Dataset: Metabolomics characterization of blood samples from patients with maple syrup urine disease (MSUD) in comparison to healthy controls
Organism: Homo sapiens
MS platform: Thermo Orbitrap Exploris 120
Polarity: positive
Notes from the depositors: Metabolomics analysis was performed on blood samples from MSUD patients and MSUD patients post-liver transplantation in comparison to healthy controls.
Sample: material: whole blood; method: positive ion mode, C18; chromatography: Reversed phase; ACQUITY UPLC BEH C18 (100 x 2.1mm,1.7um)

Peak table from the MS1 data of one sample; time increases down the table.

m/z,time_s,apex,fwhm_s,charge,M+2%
464.080,82,1.5e6,5,-,-
214.647,82,9.8e5,6,-,-
291.050,82,1.1e6,3,-,-
130.050,83,3.0e6,48,-,-
125.112,83,1.0e7,4,-,-
98.984,83,9.6e6,20,-,-
114.074,83,6.4e6,5,-,-
132.077,83,5.5e6,19,-,-
142.948,83,1.1e6,12,-,-
97.065,84,1.8e6,5,-,-
105.004,85,4.8e6,17,-,-
137.059,85,1.9e6,14,-,-
253.118,85,1.3e6,5,-,-
82.066,85,1.0e7,4,-,-
88.076,86,6.6e6,8,-,-
119.086,86,4.0e6,24,1,-
164.074,86,3.1e6,4,-,-
128.019,88,9.6e6,4,-,-
102.092,88,5.2e6,3,-,-
217.154,88,1.7e6,5,-,-
90.055,88,3.6e6,37,-,-
82.066,89,9.9e6,6,-,-
107.080,89,1.4e6,7,-,-
103.112,90,9.5e6,12,-,-
110.009,90,3.9e6,45,-,-
103.054,91,5.9e6,7,-,-
84.067,91,9.6e5,16,-,-
185.115,91,8.7e5,33,-,-
107.080,91,2.2e6,2,-,-
97.065,91,1.9e6,13,-,-
102.092,92,5.1e6,8,-,-
153.041,93,5.7e6,9,1,-
323.038,93,2.5e6,8,1,-
285.082,93,2.4e6,8,-,-
83.086,93,3.5e6,30,-,-
307.064,93,2.0e6,8,-,-
134.045,93,1.4e6,8,-,-
85.102,93,1.4e6,48,-,-
101.060,93,1.3e6,113,-,-
480.255,93,1.0e6,8,-,-
135.074,93,9.8e5,4,-,-
149.023,94,9.5e6,62,-,-
132.077,94,3.9e6,11,-,-
110.009,95,4.8e6,6,-,-
98.068,95,1.8e6,3,-,-
105.067,95,1.5e6,4,-,-
271.074,96,3.3e6,12,-,-
297.107,96,2.5e6,7,-,-
104.107,96,5.1e6,4,-,-
307.155,96,1.1e6,7,-,-
136.080,96,1.0e6,6,-,-
122.126,97,2.6e6,55,-,-
153.085,97,1.2e6,7,-,-
135.080,97,1.0e6,65,-,-
112.081,97,4.1e6,8,-,-
135.074,97,3.2e6,4,-,-
79.076,97,2.3e6,46,-,-
172.114,97,2.3e6,6,-,-
111.074,97,2.2e6,7,-,-
123.100,97,1.0e6,4,-,-
95.049,98,9.5e6,1,1,-
98.068,98,3.2e6,6,-,-
154.091,98,3.1e6,7,-,-
99.074,98,1.7e6,4,-,-
95.080,98,1.5e6,6,-,-
215.081,98,1.1e6,8,-,-
84.095,98,9.2e5,11,-,-
106.073,98,1.1e7,4,1,12
79.055,98,2.0e6,7,-,-
239.092,98,1.4e6,7,-,-
170.111,99,1.1e7,8,-,-
82.066,99,1.0e7,7,-,-
193.099,99,6.3e6,9,1,-
114.091,99,4.5e6,24,-,-
108.086,99,4.5e6,7,-,-
135.074,99,3.9e6,4,-,-
209.073,99,2.7e6,7,-,-
105.067,99,2.5e6,3,-,-
94.073,99,1.6e6,9,-,-
134.068,99,1.5e6,8,-,-
77.039,99,1.4e6,4,-,-
99.081,99,1.3e6,84,-,-
103.112,99,9.4e6,26,-,-
166.094,100,5.9e6,10,-,-
166.093,100,4.7e6,8,-,-
168.093,100,2.8e6,8,-,-
97.062,100,2.2e6,6,-,-
94.065,100,1.3e6,36,-,-
122.068,100,1.2e6,41,-,-
123.100,100,9.1e5,6,-,-
184.083,100,9.1e5,75,-,-
95.049,100,1.4e7,3,-,-
91.055,100,1.0e7,12,-,-
199.169,100,2.3e6,277,-,-
137.132,100,1.0e6,70,-,-
215.164,100,8.1e5,83,-,-
204.042,100,4.3e6,9,-,-
302.124,100,1.6e6,11,-,-
173.124,100,1.2e6,10,-,-
336.196,100,8.2e5,7,-,-
107.049,101,9.8e6,5,1,-
119.073,101,2.4e6,9,-,-
77.039,101,1.3e6,3,-,-
189.071,101,1.2e6,10,-,-
131.049,101,1.1e7,5,1,-
110.009,101,6.5e6,7,-,-
167.083,101,3.2e6,9,-,-
129.040,101,1.5e6,19,-,-
121.065,102,8.9e6,83,-,-
149.060,102,7.4e6,10,1,-
102.092,102,5.9e6,13,-,-
104.058,102,5.1e6,8,-,-
118.065,102,3.0e6,8,-,-
79.055,102,3.0e6,5,-,-
210.050,102,2.0e6,7,-,-
331.164,102,1.1e6,6,-,-
155.081,102,8.4e5,88,-,-
114.073,102,7.3e6,21,-,-
102.047,102,3.0e6,7,-,-
105.070,102,1.7e6,7,-,-
83.050,102,8.4e5,8,-,-
179.106,102,8.3e5,37,-,-
128.019,103,1.4e7,2,-,-
188.068,103,1.2e7,9,-,-
82.066,103,9.9e6,6,-,-
93.070,103,4.1e6,11,-,-
120.105,103,3.1e6,6,-,-
234.061,103,2.5e6,9,-,-
168.090,103,2.5e6,10,-,-
121.078,103,2.0e6,9,-,-
148.051,103,1.1e6,39,-,-
81.521,103,9.6e5,8,-,-
163.133,103,7.9e5,81,-,-
163.112,103,2.5e6,12,-,-
129.040,103,1.6e6,29,-,-
371.100,103,1.5e6,55,-,-
166.104,103,1.4e6,9,-,-
120.091,103,9.3e5,5,-,-
97.065,104,2.0e6,12,-,-
226.024,104,1.3e6,9,-,-
166.099,104,1.3e6,11,-,-
96.053,104,1.3e6,10,-,-
92.058,104,9.3e5,7,-,-
86.097,104,5.1e6,10,-,-
166.127,104,4.3e6,3,1,-
166.048,104,3.3e6,5,1,-
120.057,104,2.3e6,4,-,-
87.081,104,1.6e6,73,-,-
120.089,104,1.1e6,10,-,-
217.047,104,9.1e5,3,-,-
355.069,104,8.9e5,32,-,-
82.538,105,5.2e6,7,-,-
141.958,105,2.6e6,37,-,-
102.971,105,1.3e6,54,-,-
149.048,105,1.1e6,24,-,-
166.062,105,7.9e5,6,-,-
120.077,105,2.7e6,4,-,-
166.068,105,1.4e6,6,-,-
77.039,105,1.3e6,4,-,-
166.102,105,1.1e6,3,-,-
120.069,105,9.1e5,7,-,-
90.948,106,8.4e5,57,-,-
88.991,107,8.5e5,34,-,-
175.001,107,7.0e6,27,-,-
110.009,107,6.6e6,6,-,-
132.077,107,2.2e6,4,-,-
237.146,107,8.1e5,10,-,-
82.538,108,5.5e6,4,-,-
166.045,108,1.5e6,3,-,-
95.086,108,1.2e6,110,-,-
82.066,108,1.0e7,2,-,-
189.097,109,3.5e6,49,-,-
145.122,109,1.5e6,99,-,-
84.960,109,1.5e6,54,-,-
136.021,109,1.1e6,129,-,-
445.119,109,1.1e6,60,-,-
251.164,109,1.1e6,98,1,-
82.538,110,5.0e6,2,-,-
114.091,110,4.1e6,2,-,-
106.004,111,1.4e6,43,-,-
118.086,111,7.5e6,45,-,-
137.060,111,2.1e6,26,-,-
84.067,111,8.8e5,13,-,-
143.106,111,7.9e5,47,-,-
88.076,112,7.1e6,4,-,-
147.050,112,7.0e6,52,-,-
104.107,112,5.3e6,20,-,-
73.065,112,3.3e6,4,-,-
163.075,112,2.4e6,113,-,-
134.045,112,1.0e6,5,-,-
156.975,112,8.7e5,47,-,-
165.061,113,1.1e6,45,-,-
103.055,113,8.1e6,5,-,-
82.538,114,5.8e6,3,-,-
137.059,114,1.8e6,3,-,-
114.091,115,4.5e6,4,-,-
91.058,116,7.4e6,35,-,-
88.076,116,6.4e6,2,-,-
137.060,116,2.0e6,47,-,-
134.045,116,1.1e6,9,-,-
